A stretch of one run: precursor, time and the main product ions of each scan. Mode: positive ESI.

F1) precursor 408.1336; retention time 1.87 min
|M/Z|relative abundance|
|---|---|
|153.013|5|
|166.018|5|
|175.024|6|
|194.056|5|
|195.063|20|
|204.039|10|
|210.054|5|
|213.101|4|
|214.037|5|
|217.048|19|
|223.046|10|
|227.118|14|
|232.052|54|
|235.060|5|
|241.058|100|
|269.039|4|
|287.049|8|
|320.093|31|

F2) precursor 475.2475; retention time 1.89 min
|M/Z|relative abundance|
|---|---|
|70.021|3|
|98.938|16|
|116.951|6|
|129.070|3|
|134.964|4|
|195.064|13|
|227.117|7|
|229.130|3|
|249.102|100|
|250.105|11|
|267.113|8|
|283.080|5|
|293.040|3|
|299.077|3|
|301.092|4|
|311.053|4|
|319.104|6|
|329.067|5|

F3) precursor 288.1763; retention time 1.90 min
|M/Z|relative abundance|
|---|---|
|69.025|6|
|70.021|3|
|72.037|11|
|86.020|3|
|86.056|100|
|87.059|3|
|98.938|2|
|116.035|3|
|118.051|22|
|129.069|25|
|130.031|5|
|143.088|8|
|171.087|2|
|175.081|9|
|195.064|3|
|227.118|14|
|228.121|3|

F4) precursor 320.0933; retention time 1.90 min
|M/Z|relative abundance|
|---|---|
|84.041|26|
|120.046|26|
|129.070|35|
|153.013|56|
|159.085|26|
|166.016|39|
|173.101|34|
|175.024|44|
|195.063|100|
|204.038|35|
|223.047|24|
|227.097|40|
|232.051|50|
|241.057|94|
|255.094|31|
|277.055|33|
|287.051|34|
|300.156|49|

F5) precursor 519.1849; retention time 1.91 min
|M/Z|relative abundance|
|---|---|
|98.937|29|
|116.951|12|
|195.063|100|
|196.066|11|
|227.119|12|
|232.052|26|
|241.058|52|
|248.080|18|
|257.085|44|
|265.068|13|
|283.080|18|
|301.093|45|
|319.104|36|
|320.097|20|
|329.064|11|
|336.120|55|
|343.106|44|
|361.117|34|

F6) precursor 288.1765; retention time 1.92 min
|M/Z|relative abundance|
|---|---|
|69.025|6|
|70.022|3|
|72.037|15|
|86.020|4|
|86.056|100|
|87.060|4|
|116.035|3|
|118.052|22|
|129.069|28|
|130.032|7|
|143.088|7|
|171.086|3|
|175.081|10|
|195.062|2|
|199.122|2|
|227.118|6|
|228.120|3|

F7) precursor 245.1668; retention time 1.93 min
|M/Z|relative abundance|
|---|---|
|69.026|14|
|84.004|9|
|84.041|8|
|86.056|100|
|87.059|5|
|98.024|5|
|98.938|5|
|110.035|7|
|118.983|5|
|120.048|12|
|138.035|4|
|149.057|4|
|153.013|8|
|154.043|10|
|172.086|5|
|181.071|12|
|194.054|4|
|195.066|4|

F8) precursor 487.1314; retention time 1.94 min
|M/Z|relative abundance|
|---|---|
|98.937|100|
|116.951|52|
|120.047|13|
|129.069|13|
|134.965|17|
|195.063|42|
|227.120|13|
|232.049|14|
|241.058|26|
|244.110|16|
|259.097|79|
|260.099|12|
|293.040|13|
|311.054|43|
|320.089|11|
|329.065|63|
|341.168|10|
|485.186|14|

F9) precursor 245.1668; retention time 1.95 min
|M/Z|relative abundance|
|---|---|
|69.026|8|
|70.021|5|
|84.003|8|
|84.041|4|
|86.056|100|
|87.059|6|
|98.021|3|
|110.035|5|
|120.044|11|
|125.037|4|
|132.069|3|
|149.052|3|
|153.013|5|
|154.044|12|
|166.018|8|
|175.024|3|
|181.070|9|
|194.057|3|

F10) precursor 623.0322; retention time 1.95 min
|M/Z|relative abundance|
|---|---|
|287.932|5|
|289.928|8|
|331.941|13|
|333.938|5|
|351.949|10|
|353.944|5|
|373.955|5|
|393.962|24|
|413.969|17|
|415.964|14|
|455.981|21|
|457.978|7|
|475.989|23|
|477.984|39|
|540.003|100|
|541.006|10|
|558.014|32|
|623.031|89|

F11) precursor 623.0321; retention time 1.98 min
|M/Z|relative abundance|
|---|---|
|269.920|5|
|289.928|7|
|329.946|5|
|331.942|12|
|351.948|9|
|353.946|4|
|393.962|24|
|395.959|4|
|413.969|14|
|415.965|14|
|455.981|19|
|457.979|7|
|475.989|23|
|477.984|39|
|540.003|100|
|541.006|10|
|558.015|32|
|623.032|87|

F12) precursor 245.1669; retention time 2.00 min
|M/Z|relative abundance|
|---|---|
|69.026|14|
|70.022|3|
|84.003|3|
|84.041|6|
|86.056|100|
|98.022|6|
|98.936|5|
|110.035|3|
|111.020|2|
|112.053|3|
|116.951|3|
|118.986|4|
|120.047|13|
|153.012|5|
|153.109|2|
|154.044|9|
|172.087|3|
|181.069|6|

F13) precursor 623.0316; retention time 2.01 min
|M/Z|relative abundance|
|---|---|
|269.920|5|
|289.928|8|
|290.910|5|
|329.946|6|
|331.942|12|
|351.949|10|
|353.943|5|
|393.962|25|
|413.968|16|
|415.965|14|
|455.982|21|
|457.977|7|
|475.988|22|
|477.985|38|
|540.003|100|
|541.006|10|
|558.015|35|
|623.031|91|

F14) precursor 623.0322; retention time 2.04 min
|M/Z|relative abundance|
|---|---|
|287.932|5|
|289.928|9|
|290.914|5|
|329.947|5|
|331.941|14|
|351.949|8|
|353.944|5|
|393.962|25|
|413.970|15|
|415.964|14|
|455.983|21|
|457.976|6|
|475.988|24|
|477.984|36|
|540.003|100|
|541.007|9|
|558.014|33|
|623.031|89|

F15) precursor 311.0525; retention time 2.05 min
|M/Z|relative abundance|
|---|---|
|98.937|100|
|110.035|18|
|116.951|38|
|120.047|12|
|134.965|20|
|144.006|15|
|152.977|9|
|153.013|13|
|166.018|12|
|175.023|11|
|193.049|17|
|194.053|9|
|195.065|22|
|204.038|9|
|255.022|10|
|265.027|11|
|268.978|15|
|269.040|9|

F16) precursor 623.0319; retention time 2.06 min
|M/Z|relative abundance|
|---|---|
|289.928|8|
|311.934|6|
|329.946|6|
|331.941|15|
|333.939|6|
|351.948|12|
|353.945|6|
|393.961|27|
|413.969|19|
|415.964|16|
|455.981|21|
|457.978|7|
|475.988|27|
|477.985|40|
|540.003|100|
|541.007|9|
|558.015|36|
|623.031|88|

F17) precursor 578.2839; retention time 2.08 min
|M/Z|relative abundance|
|---|---|
|120.047|24|
|130.053|16|
|155.052|22|
|185.066|43|
|217.115|16|
|229.134|100|
|230.136|17|
|259.058|20|
|268.113|18|
|301.094|17|
|312.178|24|
|331.148|29|
|332.116|18|
|343.107|53|
|350.130|16|
|361.116|16|
|376.180|43|
|428.210|23|

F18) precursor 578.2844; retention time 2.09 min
|M/Z|relative abundance|
|---|---|
|120.047|13|
|181.072|14|
|185.065|19|
|195.062|16|
|203.079|15|
|217.111|14|
|229.134|100|
|267.117|12|
|268.113|12|
|312.179|20|
|331.150|15|
|332.114|18|
|343.108|21|
|350.124|13|
|358.168|14|
|376.178|24|
|428.206|15|
|514.279|13|

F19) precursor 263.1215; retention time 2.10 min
|M/Z|relative abundance|
|---|---|
|70.021|12|
|86.056|2|
|91.013|5|
|93.031|5|
|98.937|12|
|103.017|19|
|110.035|4|
|116.035|20|
|116.953|5|
|117.039|3|
|120.046|100|
|121.049|6|
|138.034|3|
|147.083|2|
|195.062|4|

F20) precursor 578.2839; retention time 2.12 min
|M/Z|relative abundance|
|---|---|
|120.046|11|
|185.067|27|
|203.079|15|
|226.096|11|
|229.134|100|
|230.137|14|
|245.077|11|
|259.056|16|
|268.114|17|
|312.178|27|
|331.149|14|
|332.113|19|
|343.104|15|
|350.128|13|
|358.169|12|
|376.180|32|
|428.205|23|
|514.283|24|

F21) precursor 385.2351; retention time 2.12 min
|M/Z|relative abundance|
|---|---|
|70.021|30|
|98.937|29|
|116.951|17|
|127.053|12|
|138.034|17|
|169.107|23|
|183.123|79|
|189.099|25|
|195.064|100|
|197.104|15|
|211.121|27|
|229.133|14|
|283.080|19|
|286.159|47|
|301.093|38|
|303.054|14|
|319.104|44|
|343.105|16|

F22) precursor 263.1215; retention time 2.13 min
|M/Z|relative abundance|
|---|---|
|70.022|4|
|84.040|4|
|86.056|3|
|98.937|11|
|99.940|3|
|102.931|2|
|103.018|11|
|110.035|5|
|116.035|21|
|116.951|5|
|120.047|100|
|120.943|2|
|121.049|7|
|134.965|2|
|138.035|3|
|195.066|2|

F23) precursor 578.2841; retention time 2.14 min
|M/Z|relative abundance|
|---|---|
|70.022|13|
|120.047|13|
|181.070|11|
|185.067|24|
|203.078|10|
|217.111|10|
|229.134|100|
|230.137|15|
|259.056|15|
|267.117|13|
|268.114|16|
|312.179|26|
|331.150|17|
|332.115|20|
|350.127|17|
|376.181|24|
|428.207|16|
|514.283|18|

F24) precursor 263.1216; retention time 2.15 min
|M/Z|relative abundance|
|---|---|
|70.021|10|
|84.039|4|
|86.057|2|
|98.937|13|
|102.932|2|
|103.017|12|
|110.035|6|
|116.035|18|
|116.951|5|
|120.047|100|
|121.049|4|
|195.062|3|

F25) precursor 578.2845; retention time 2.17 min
|M/Z|relative abundance|
|---|---|
|70.021|12|
|120.046|21|
|185.067|29|
|217.113|24|
|229.134|100|
|230.138|10|
|259.057|14|
|267.115|13|
|268.112|18|
|312.178|22|
|331.147|23|
|332.114|18|
|350.126|18|
|358.169|11|
|376.180|26|
|377.184|10|
|428.206|32|
|514.281|19|

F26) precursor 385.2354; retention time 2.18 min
|M/Z|relative abundance|
|---|---|
|70.021|34|
|86.056|14|
|98.938|41|
|116.952|14|
|169.107|21|
|183.124|100|
|184.127|11|
|189.098|27|
|195.064|19|
|197.104|19|
|211.122|29|
|229.134|12|
|277.091|12|
|286.160|48|
|301.092|29|
|303.057|13|
|319.104|38|
|320.107|11|

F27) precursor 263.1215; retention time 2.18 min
|M/Z|relative abundance|
|---|---|
|70.021|8|
|84.040|3|
|86.055|2|
|91.015|2|
|98.937|9|
|103.017|14|
|110.035|4|
|116.036|18|
|116.950|4|
|120.046|100|
|121.050|8|
|136.045|4|

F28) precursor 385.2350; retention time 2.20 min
|M/Z|relative abundance|
|---|---|
|70.021|38|
|86.056|13|
|98.938|46|
|110.035|11|
|116.950|13|
|127.053|10|
|155.052|10|
|169.107|26|
|183.124|100|
|184.126|12|
|189.100|21|
|195.062|16|
|197.104|20|
|211.121|28|
|229.134|11|
|286.160|49|
|301.091|18|
|319.104|45|

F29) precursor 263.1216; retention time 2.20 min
|M/Z|relative abundance|
|---|---|
|70.021|9|
|84.041|3|
|91.015|2|
|93.032|2|
|98.937|6|
|103.017|13|
|104.019|2|
|110.035|3|
|116.036|17|
|116.952|3|
|120.046|100|
|121.049|6|
|129.069|3|

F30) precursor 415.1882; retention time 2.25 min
|M/Z|relative abundance|
|---|---|
|70.021|8|
|91.014|4|
|119.015|9|
|129.069|4|
|136.044|100|
|137.047|10|
|157.068|9|
|185.067|5|
|209.081|4|
|227.093|46|
|228.095|5|
|239.084|5|
|244.121|35|
|245.121|4|
|332.080|4|
|379.199|11|
|380.203|4|
|407.195|21|

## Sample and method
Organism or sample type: Paenibacillus
Acquired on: impact HD
Sample: treatment: coffee extract; medium: BHI; material: bacterial culture extract; time: 96 h
Study: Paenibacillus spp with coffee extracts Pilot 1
